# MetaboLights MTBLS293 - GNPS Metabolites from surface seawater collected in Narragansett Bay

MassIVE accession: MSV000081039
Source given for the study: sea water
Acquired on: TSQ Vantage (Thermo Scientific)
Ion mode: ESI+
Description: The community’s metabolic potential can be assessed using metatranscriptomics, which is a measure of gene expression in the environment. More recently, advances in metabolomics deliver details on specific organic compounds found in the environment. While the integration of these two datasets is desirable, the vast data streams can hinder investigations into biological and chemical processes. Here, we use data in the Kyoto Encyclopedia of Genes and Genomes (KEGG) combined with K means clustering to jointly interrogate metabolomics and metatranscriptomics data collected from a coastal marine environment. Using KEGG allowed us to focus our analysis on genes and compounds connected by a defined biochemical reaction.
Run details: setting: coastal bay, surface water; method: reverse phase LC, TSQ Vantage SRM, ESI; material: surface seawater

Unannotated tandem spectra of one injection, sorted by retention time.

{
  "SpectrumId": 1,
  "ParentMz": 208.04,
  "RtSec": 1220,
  "mz_values": [101.949, 109.916, 132.164, 137.844, 148.117, 149.117, 160.901, 162.201, 166.192, 166.803, 179.110, 187.070, 189.009, 189.960, 192.059, 193.056, 195.131],
  "intensity_values": [25, 30, 96, 44, 77, 150, 36, 36, 104, 184, 64, 1000, 229, 198, 58, 72, 23]
}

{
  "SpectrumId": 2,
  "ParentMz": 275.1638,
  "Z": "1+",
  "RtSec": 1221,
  "mz_values": [133.053, 157.035, 169.148, 173.096, 185.082, 187.156, 195.063, 197.035, 200.978, 211.030, 213.050, 215.072, 221.114, 229.219, 231.086, 239.152, 247.073, 257.089],
  "intensity_values": [20, 31, 25, 32, 23, 53, 41, 93, 33, 106, 65, 62, 126, 126, 108, 282, 68, 1000]
}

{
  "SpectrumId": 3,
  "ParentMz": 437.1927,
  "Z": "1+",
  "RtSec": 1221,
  "mz_values": [243.180, 273.103, 303.095, 304.113, 305.227, 407.290],
  "intensity_values": [27, 22, 1000, 199, 21, 28]
}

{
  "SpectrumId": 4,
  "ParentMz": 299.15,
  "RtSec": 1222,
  "mz_values": [119.047, 128.923, 133.074, 134.984, 145.097, 146.994, 157.033, 159.047, 164.995, 171.036, 183.040, 185.075, 197.055, 199.012, 201.123, 202.966, 205.201, 207.028, 211.064, 213.132, 215.252, 217.146, 221.113, 225.209, 227.141, 229.141, 231.164, 235.066, 237.140, 239.123, 243.094, 253.142, 257.127, 263.133, 271.091, 281.112],
  "intensity_values": [27, 80, 27, 140, 40, 52, 55, 56, 540, 86, 52, 93, 106, 81, 31, 28, 29, 55, 85, 21, 34, 23, 71, 59, 31, 52, 23, 56, 78, 171, 36, 138, 83, 365, 35, 1000]
}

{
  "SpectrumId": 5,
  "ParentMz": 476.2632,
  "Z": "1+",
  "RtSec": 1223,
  "mz_values": [161.033, 232.274, 255.209, 269.167, 318.982, 320.168, 349.302, 363.030, 372.246, 379.299, 380.440, 390.251, 391.187, 395.456, 398.268, 408.799, 412.879, 415.179, 416.128, 417.155, 422.118, 431.198, 432.101, 432.862, 433.436, 436.328, 440.227, 441.128, 444.687, 457.684, 458.325, 459.036, 460.219, 467.008, 468.356],
  "intensity_values": [58, 29, 23, 53, 71, 51, 92, 49, 69, 27, 30, 69, 31, 122, 192, 35, 21, 118, 365, 74, 21, 477, 232, 880, 99, 67, 278, 26, 86, 85, 205, 1000, 24, 144, 370]
}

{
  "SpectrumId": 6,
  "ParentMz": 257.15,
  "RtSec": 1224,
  "mz_values": [87.929, 117.104, 129.065, 130.986, 135.028, 141.073, 143.085, 145.136, 155.163, 157.048, 160.983, 169.027, 171.125, 172.999, 175.047, 179.039, 183.131, 185.185, 189.110, 191.071, 193.104, 195.010, 197.039, 201.087, 203.127, 211.129, 212.969, 214.180, 215.223, 221.144, 227.075, 229.133, 235.918, 238.300, 239.095, 240.137],
  "intensity_values": [59, 21, 23, 20, 25, 45, 53, 27, 44, 75, 52, 29, 44, 52, 21, 29, 48, 45, 23, 21, 20, 185, 463, 27, 33, 310, 39, 37, 86, 505, 27, 283, 23, 25, 1000, 40]
}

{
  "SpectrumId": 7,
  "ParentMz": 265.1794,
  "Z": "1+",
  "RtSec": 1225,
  "mz_values": [135.107, 149.169, 159.001, 160.973, 163.003, 165.035, 176.990, 179.133, 191.066, 195.045, 201.171, 215.158, 219.186, 229.076, 237.184, 247.066],
  "intensity_values": [32, 127, 186, 80, 86, 87, 635, 35, 26, 88, 56, 29, 21, 314, 20, 1000]
}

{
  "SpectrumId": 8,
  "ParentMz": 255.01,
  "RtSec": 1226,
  "mz_values": [87.897, 95.080, 107.127, 109.065, 123.036, 129.016, 130.053, 134.998, 149.141, 157.112, 166.073, 171.048, 173.196, 181.068, 187.093, 195.065, 197.074, 198.195, 199.047, 200.785, 205.215, 209.070, 211.105, 213.177, 219.243, 225.203, 226.096, 227.046, 236.125, 237.100],
  "intensity_values": [1000, 41, 22, 46, 24, 26, 93, 38, 28, 34, 24, 87, 22, 41, 32, 102, 125, 32, 64, 25, 36, 57, 133, 223, 65, 26, 71, 24, 71, 408]
}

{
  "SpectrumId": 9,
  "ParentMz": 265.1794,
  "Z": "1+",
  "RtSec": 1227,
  "mz_values": [119.053, 135.004, 135.867, 148.963, 150.985, 152.119, 159.144, 160.172, 161.109, 162.181, 165.118, 166.105, 177.188, 178.029, 179.222, 182.135, 188.090, 195.190, 196.118, 202.103, 220.234, 221.992, 225.108, 230.166, 245.098, 248.105, 249.168, 250.984],
  "intensity_values": [35, 22, 38, 61, 23, 27, 47, 61, 44, 20, 57, 30, 55, 409, 26, 31, 22, 33, 32, 26, 65, 23, 39, 347, 23, 1000, 28, 21]
}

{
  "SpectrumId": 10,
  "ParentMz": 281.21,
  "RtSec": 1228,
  "mz_values": [93.045, 95.083, 111.005, 119.086, 121.016, 123.135, 129.113, 133.077, 134.960, 137.009, 139.035, 147.102, 148.890, 153.031, 165.059, 166.970, 169.125, 185.020, 187.133, 189.170, 193.181, 197.157, 203.015, 205.227, 207.128, 213.182, 221.108, 225.232, 231.179, 235.118, 237.056, 239.176, 245.188, 249.070, 253.307, 263.147],
  "intensity_values": [38, 28, 71, 44, 42, 29, 35, 65, 122, 71, 90, 54, 53, 29, 68, 37, 45, 64, 55, 33, 41, 65, 68, 27, 41, 60, 124, 59, 183, 89, 90, 82, 88, 1000, 63, 961]
}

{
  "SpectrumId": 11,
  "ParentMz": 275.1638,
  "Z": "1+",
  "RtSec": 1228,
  "mz_values": [120.096, 127.990, 135.136, 150.139, 169.918, 186.076, 207.868, 212.177, 226.237, 230.060, 232.087, 234.913, 240.245, 248.169, 249.101, 252.884, 258.181, 259.036, 265.900],
  "intensity_values": [55, 21, 59, 28, 47, 52, 33, 175, 49, 76, 125, 408, 227, 26, 38, 57, 1000, 90, 68]
}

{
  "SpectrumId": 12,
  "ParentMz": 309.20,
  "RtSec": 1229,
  "mz_values": [209.221, 263.173, 273.166, 291.115],
  "intensity_values": [21, 61, 34, 1000]
}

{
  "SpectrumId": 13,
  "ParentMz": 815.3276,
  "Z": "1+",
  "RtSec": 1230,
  "mz_values": [281.136, 295.036, 367.245, 376.269, 385.095, 453.209, 471.355, 538.877, 539.378, 557.237, 625.249, 643.497, 679.455, 683.033, 685.449, 711.010, 711.531, 725.364, 729.352, 779.129, 797.474],
  "intensity_values": [83, 70, 206, 152, 258, 1000, 334, 56, 559, 195, 848, 190, 23, 377, 61, 506, 441, 80, 715, 54, 88]
}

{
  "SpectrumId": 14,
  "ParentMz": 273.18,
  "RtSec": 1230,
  "mz_values": [104.931, 116.934, 121.983, 133.026, 143.034, 145.121, 154.955, 157.136, 161.113, 167.001, 169.100, 173.058, 184.874, 186.987, 191.057, 199.209, 203.012, 205.253, 209.071, 213.135, 215.145, 216.796, 225.190, 227.140, 227.890, 229.049, 231.217, 232.010, 237.053, 241.087, 245.188, 252.993, 255.209],
  "intensity_values": [49, 27, 35, 375, 38, 30, 24, 36, 44, 375, 45, 32, 76, 27, 23, 110, 25, 24, 29, 185, 48, 43, 45, 109, 691, 83, 82, 57, 230, 27, 45, 31, 1000]
}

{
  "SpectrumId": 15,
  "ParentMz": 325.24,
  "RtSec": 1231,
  "mz_values": [94.898, 109.053, 122.908, 135.138, 141.010, 149.124, 151.025, 155.020, 159.085, 172.786, 195.099, 205.192, 209.208, 211.016, 213.031, 215.158, 233.116, 251.140, 265.217, 268.094, 269.128, 278.889, 289.223, 307.144, 307.904],
  "intensity_values": [40, 28, 25, 40, 306, 21, 36, 28, 36, 27, 30, 29, 33, 29, 21, 108, 118, 1000, 42, 201, 996, 65, 52, 762, 37]
}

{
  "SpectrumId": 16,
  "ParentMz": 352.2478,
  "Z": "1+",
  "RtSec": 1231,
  "mz_values": [158.907, 159.998, 161.124, 162.963, 176.921, 184.893, 189.134, 192.983, 195.074, 196.130, 196.811, 241.039, 242.155, 251.106, 257.201, 259.168, 260.290, 263.277, 273.320, 274.794, 279.987, 281.131, 289.133, 299.204, 302.226, 306.107, 307.240, 307.840, 311.047, 316.087, 317.189, 323.170, 331.115, 333.232, 334.246, 335.257],
  "intensity_values": [72, 59, 103, 90, 55, 89, 115, 73, 66, 62, 59, 107, 172, 85, 104, 321, 317, 244, 61, 126, 54, 337, 130, 422, 76, 113, 59, 58, 308, 48, 932, 55, 92, 132, 1000, 393]
}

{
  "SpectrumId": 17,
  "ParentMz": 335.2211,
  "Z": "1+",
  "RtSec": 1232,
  "mz_values": [147.000, 148.953, 161.168, 185.119, 187.142, 197.059, 201.091, 212.902, 253.064, 259.201, 261.138, 263.292, 265.007, 280.841, 289.180, 293.131, 293.852, 299.131, 303.125, 313.069, 314.844, 316.242, 317.139, 326.230],
  "intensity_values": [38, 28, 29, 23, 22, 71, 55, 33, 68, 30, 422, 70, 88, 43, 132, 21, 37, 470, 26, 25, 27, 29, 1000, 22]
}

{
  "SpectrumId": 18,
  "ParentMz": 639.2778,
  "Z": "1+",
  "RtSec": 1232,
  "mz_values": [269.045, 316.785, 324.943, 329.254, 336.996, 364.250, 374.250, 375.071, 379.116, 385.136, 386.120, 389.886, 441.337, 493.333, 511.459, 514.204, 522.898, 525.426, 533.131, 547.599, 553.052, 587.251, 593.491, 607.121, 620.737, 621.275],
  "intensity_values": [65, 112, 69, 133, 119, 144, 21, 132, 49, 92, 107, 107, 237, 26, 93, 69, 185, 164, 65, 641, 236, 368, 383, 118, 260, 1000]
}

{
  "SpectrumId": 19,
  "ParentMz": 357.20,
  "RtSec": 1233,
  "mz_values": [116.052, 129.084, 189.032, 219.096, 226.253, 232.759, 235.079, 241.095, 256.967, 259.060, 263.115, 266.810, 269.104, 271.086, 275.215, 276.144, 281.172, 285.293, 286.139, 289.046, 301.072, 302.100, 310.998, 313.371, 315.973, 321.301, 325.106, 329.091, 330.301, 337.177, 338.203, 339.079, 340.182, 341.172, 342.075, 348.382],
  "intensity_values": [31, 41, 37, 143, 27, 154, 49, 47, 51, 918, 38, 91, 158, 31, 84, 27, 40, 107, 27, 61, 118, 46, 30, 104, 156, 59, 65, 27, 40, 29, 30, 1000, 31, 59, 122, 86]
}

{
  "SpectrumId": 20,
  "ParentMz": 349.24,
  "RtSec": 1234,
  "mz_values": [129.053, 145.009, 169.054, 172.997, 175.178, 176.831, 183.081, 185.129, 195.035, 197.155, 201.069, 225.071, 230.981, 239.084, 243.070, 255.139, 257.077, 263.249, 275.307, 277.087, 281.145, 283.335, 285.117, 289.157, 291.223, 299.193, 303.239, 304.341, 307.193, 313.223, 317.164, 321.322, 331.150, 332.003],
  "intensity_values": [83, 26, 113, 25, 76, 31, 39, 49, 24, 23, 31, 23, 25, 30, 27, 28, 103, 89, 46, 40, 204, 20, 22, 22, 30, 196, 99, 23, 41, 138, 138, 26, 1000, 34]
}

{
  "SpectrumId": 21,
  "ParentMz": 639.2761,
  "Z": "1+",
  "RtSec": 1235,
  "mz_values": [226.120, 292.126, 313.290, 325.193, 357.250, 375.195, 399.171, 415.167, 431.697, 434.255, 497.250, 511.948, 538.316, 580.194, 595.260, 604.436, 605.544, 622.326, 623.382],
  "intensity_values": [51, 51, 117, 85, 22, 46, 145, 28, 1000, 105, 21, 129, 227, 89, 176, 270, 82, 747, 248]
}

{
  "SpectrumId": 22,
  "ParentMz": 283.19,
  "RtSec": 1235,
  "mz_values": [106.986, 108.921, 113.037, 125.121, 134.161, 135.072, 137.142, 139.177, 149.043, 153.027, 158.872, 165.108, 171.161, 181.191, 185.187, 198.978, 201.149, 205.234, 209.053, 211.081, 212.088, 219.206, 222.110, 223.208, 224.966, 227.200, 229.174, 237.152, 239.054, 247.022, 251.170, 255.060, 265.123, 274.131],
  "intensity_values": [25, 23, 69, 26, 103, 137, 39, 33, 38, 45, 44, 54, 21, 32, 49, 71, 138, 37, 38, 81, 35, 44, 24, 83, 40, 30, 22, 136, 42, 239, 48, 44, 1000, 21]
}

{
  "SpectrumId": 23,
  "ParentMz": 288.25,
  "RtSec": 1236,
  "mz_values": [87.975, 106.005, 227.116, 243.067, 247.107, 270.159, 288.249],
  "intensity_values": [165, 1000, 570, 24, 32, 223, 62]
}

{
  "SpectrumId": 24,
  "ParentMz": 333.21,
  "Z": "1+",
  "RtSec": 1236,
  "mz_values": [119.053, 149.123, 150.957, 159.149, 177.183, 187.107, 205.255, 207.188, 217.185, 223.179, 224.877, 231.081, 247.190, 252.302, 258.989, 273.102, 279.171, 283.229, 287.318, 290.186, 297.096, 301.301, 305.202, 315.134, 316.161],
  "intensity_values": [29, 49, 41, 25, 23, 40, 188, 22, 39, 49, 45, 20, 30, 55, 45, 67, 117, 59, 44, 37, 340, 109, 26, 1000, 37]
}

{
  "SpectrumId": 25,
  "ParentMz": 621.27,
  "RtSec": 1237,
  "mz_values": [192.986, 207.169, 222.216, 243.069, 273.311, 281.011, 297.046, 303.232, 305.212, 317.202, 333.843, 339.397, 341.332, 355.340, 373.424, 375.102, 412.375, 418.162, 418.923, 465.430, 468.226, 469.109, 471.827, 475.128, 485.044, 491.484, 496.985, 505.281, 529.277, 531.284, 564.361, 584.120, 585.389, 590.391, 602.782, 603.441],
  "intensity_values": [110, 86, 148, 92, 379, 228, 77, 372, 1000, 534, 113, 151, 230, 93, 143, 252, 105, 86, 128, 312, 95, 78, 125, 193, 239, 211, 108, 139, 111, 148, 261, 418, 108, 124, 388, 277]
}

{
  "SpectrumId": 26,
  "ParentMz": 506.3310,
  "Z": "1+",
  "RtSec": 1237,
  "mz_values": [240.922, 257.058, 284.200, 299.131, 315.346, 333.083, 335.074, 343.213, 345.000, 381.204, 387.151, 390.161, 423.999, 446.389, 447.121, 448.811, 456.468, 460.447, 461.093, 469.184, 470.275, 470.777, 471.381, 475.672, 488.129, 488.900, 489.478, 497.051],
  "intensity_values": [100, 119, 56, 45, 70, 85, 70, 121, 193, 28, 139, 89, 84, 98, 74, 33, 38, 50, 136, 152, 34, 134, 1000, 63, 125, 522, 104, 274]
}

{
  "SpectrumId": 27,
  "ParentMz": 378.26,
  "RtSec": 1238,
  "mz_values": [144.819, 171.059, 173.209, 195.013, 205.234, 225.209, 229.221, 243.194, 264.120, 280.979, 288.954, 291.203, 296.959, 299.271, 315.186, 317.239, 317.999, 318.936, 325.029, 332.123, 333.085, 341.333, 342.226, 343.142, 345.065, 360.186, 360.752, 361.256, 363.164, 368.786],
  "intensity_values": [60, 29, 22, 61, 84, 31, 73, 135, 49, 88, 61, 51, 60, 49, 198, 43, 46, 45, 57, 26, 1000, 99, 33, 81, 56, 39, 84, 191, 38, 33]
}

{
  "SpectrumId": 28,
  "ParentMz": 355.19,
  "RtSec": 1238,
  "mz_values": [155.150, 174.878, 175.973, 209.089, 212.833, 216.906, 228.207, 239.193, 260.275, 263.241, 267.113, 272.137, 273.262, 275.145, 281.244, 287.235, 290.242, 291.182, 294.244, 294.886, 299.269, 301.253, 309.194, 311.314, 313.210, 314.018, 314.961, 317.070, 319.033, 319.904, 327.118, 332.184, 337.171, 340.348, 343.108, 345.797],
  "intensity_values": [44, 60, 48, 58, 73, 213, 106, 71, 47, 86, 62, 46, 41, 57, 107, 124, 77, 56, 70, 67, 290, 83, 72, 58, 138, 48, 46, 137, 240, 52, 49, 91, 1000, 44, 54, 62]
}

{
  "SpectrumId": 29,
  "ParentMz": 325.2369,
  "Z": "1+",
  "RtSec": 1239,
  "mz_values": [113.940, 142.136, 155.061, 156.028, 197.027, 198.155, 216.108, 223.121, 224.147, 234.222, 251.111, 252.117, 268.998, 270.183, 308.226],
  "intensity_values": [21, 38, 1000, 915, 58, 80, 21, 79, 263, 57, 121, 449, 27, 145, 143]
}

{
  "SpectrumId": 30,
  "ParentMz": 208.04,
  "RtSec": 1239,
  "mz_values": [149.163, 166.190, 166.947, 179.082, 187.038, 190.021, 193.165, 195.948],
  "intensity_values": [47, 68, 119, 21, 1000, 78, 35, 246]
}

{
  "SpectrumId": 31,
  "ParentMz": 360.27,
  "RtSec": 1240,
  "mz_values": [131.982, 147.195, 158.960, 199.983, 212.967, 227.120, 229.114, 232.880, 248.228, 253.001, 255.151, 261.209, 273.019, 278.163, 278.717, 279.253, 281.228, 284.287, 289.917, 291.150, 293.114, 301.156, 304.678, 306.702, 314.007, 314.887, 317.278, 318.850, 325.236, 326.067, 327.260, 329.724, 331.960, 342.345, 343.267, 351.373],
  "intensity_values": [131, 55, 151, 122, 124, 64, 171, 222, 81, 93, 984, 71, 182, 75, 141, 86, 235, 97, 54, 100, 82, 158, 76, 67, 272, 139, 76, 815, 463, 111, 164, 338, 66, 1000, 374, 445]
}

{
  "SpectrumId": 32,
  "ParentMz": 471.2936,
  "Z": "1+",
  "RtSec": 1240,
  "mz_values": [176.919, 219.206, 227.054, 235.224, 237.253, 241.194, 255.002, 261.261, 277.153, 279.215, 289.214, 293.249, 307.343, 309.362, 317.818, 319.050, 325.305, 343.170, 353.319, 359.873, 361.284, 365.204, 373.065, 379.141, 393.180, 393.991, 399.336, 417.065, 425.385, 430.048, 433.167, 435.274, 439.107, 452.342, 453.219, 461.720],
  "intensity_values": [87, 64, 42, 50, 80, 44, 63, 51, 147, 93, 100, 41, 101, 664, 81, 51, 217, 110, 67, 130, 242, 82, 178, 49, 88, 60, 88, 355, 117, 50, 54, 208, 63, 110, 1000, 77]
}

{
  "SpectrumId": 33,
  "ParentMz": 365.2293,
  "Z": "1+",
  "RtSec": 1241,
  "mz_values": [161.092, 167.098, 178.006, 194.947, 199.230, 201.928, 205.047, 219.074, 237.227, 242.243, 247.205, 255.949, 264.076, 271.969, 273.180, 278.305, 281.082, 284.176, 285.157, 291.300, 292.298, 297.073, 299.308, 306.719, 307.270, 307.922, 309.320, 321.251, 323.302, 331.166, 334.144, 336.177, 347.266, 348.112, 348.915, 356.280],
  "intensity_values": [46, 51, 44, 27, 30, 33, 50, 33, 29, 40, 61, 84, 49, 53, 41, 40, 39, 131, 123, 1000, 194, 46, 157, 82, 30, 45, 35, 28, 73, 56, 59, 51, 403, 471, 178, 41]
}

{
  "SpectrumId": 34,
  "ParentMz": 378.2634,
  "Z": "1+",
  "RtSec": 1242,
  "mz_values": [161.206, 165.086, 175.009, 187.158, 189.187, 193.121, 197.037, 205.130, 209.035, 210.919, 213.242, 229.035, 235.126, 237.122, 242.108, 256.063, 257.209, 268.001, 270.119, 272.157, 298.006, 307.116, 308.173, 317.140, 322.167, 334.973, 336.195, 337.396, 339.340, 342.361, 348.147, 352.962, 357.030, 362.025, 362.740, 363.292],
  "intensity_values": [97, 82, 58, 273, 84, 52, 37, 47, 36, 166, 64, 69, 85, 71, 83, 103, 91, 77, 106, 99, 225, 112, 144, 504, 179, 571, 69, 152, 95, 37, 64, 54, 57, 1000, 121, 33]
}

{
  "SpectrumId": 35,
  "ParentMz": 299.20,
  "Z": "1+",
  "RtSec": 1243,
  "mz_values": [129.073, 133.004, 145.099, 157.126, 159.128, 161.037, 165.052, 168.994, 171.074, 183.093, 185.152, 187.098, 191.012, 195.004, 197.120, 199.143, 202.967, 205.070, 207.194, 211.058, 213.027, 215.189, 217.144, 221.207, 225.190, 227.195, 229.162, 235.174, 237.115, 239.100, 243.260, 253.103, 257.169, 263.101, 271.172, 281.086],
  "intensity_values": [31, 35, 37, 36, 36, 27, 32, 47, 109, 61, 117, 42, 40, 77, 83, 61, 26, 30, 34, 46, 55, 51, 49, 60, 63, 36, 100, 48, 82, 177, 45, 201, 64, 375, 104, 1000]
}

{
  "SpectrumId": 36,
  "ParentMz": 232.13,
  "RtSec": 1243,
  "mz_values": [88.951, 90.985, 97.117, 106.984, 120.130, 121.991, 132.033, 150.120, 158.055, 169.995, 174.163, 174.998, 176.191, 186.167, 189.130, 190.232, 191.140, 196.091, 197.951, 204.158, 214.195, 214.919, 223.169],
  "intensity_values": [123, 115, 50, 509, 40, 93, 47, 84, 33, 33, 495, 85, 44, 77, 53, 216, 123, 293, 93, 277, 1000, 75, 389]
}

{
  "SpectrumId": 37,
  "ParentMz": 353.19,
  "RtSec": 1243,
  "mz_values": [143.180, 149.122, 157.091, 167.069, 169.083, 200.914, 213.197, 215.078, 225.087, 227.014, 237.024, 239.104, 247.943, 249.183, 259.142, 261.248, 263.112, 264.260, 271.018, 272.235, 281.246, 282.078, 285.311, 287.028, 289.240, 299.079, 303.284, 307.127, 310.119, 311.351, 317.085, 318.146, 325.359, 334.265, 335.130, 335.827],
  "intensity_values": [31, 43, 37, 50, 25, 23, 28, 27, 22, 22, 47, 37, 25, 43, 82, 33, 94, 55, 22, 36, 196, 58, 23, 38, 24, 578, 33, 148, 36, 21, 659, 77, 50, 122, 1000, 30]
}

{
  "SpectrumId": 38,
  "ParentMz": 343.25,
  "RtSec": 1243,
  "mz_values": [154.823, 169.051, 189.004, 211.235, 213.252, 215.033, 227.243, 229.098, 251.265, 265.242, 283.240, 305.341, 307.130, 325.196, 326.278, 334.143],
  "intensity_values": [24, 24, 23, 28, 32, 24, 30, 93, 42, 21, 32, 21, 92, 1000, 23, 40]
}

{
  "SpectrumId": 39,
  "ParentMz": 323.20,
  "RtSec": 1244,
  "mz_values": [139.109, 151.045, 172.841, 179.049, 220.962, 231.280, 251.248, 263.241, 277.120, 287.013, 305.150, 306.204],
  "intensity_values": [36, 26, 20, 27, 26, 34, 157, 21, 33, 137, 1000, 33]
}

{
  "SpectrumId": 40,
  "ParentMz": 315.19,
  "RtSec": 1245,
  "mz_values": [128.979, 133.073, 149.019, 159.166, 161.081, 167.154, 173.003, 185.181, 187.037, 189.161, 195.208, 200.939, 207.138, 209.120, 211.263, 213.114, 215.222, 217.199, 223.001, 229.130, 235.139, 235.786, 236.968, 240.998, 243.116, 245.139, 251.120, 255.170, 256.098, 261.181, 265.284, 269.093, 269.726, 279.247, 283.079, 297.104],
  "intensity_values": [46, 34, 105, 86, 33, 48, 29, 201, 162, 42, 25, 74, 120, 69, 32, 112, 39, 55, 75, 83, 116, 68, 40, 263, 28, 119, 104, 321, 36, 109, 64, 38, 29, 364, 205, 1000]
}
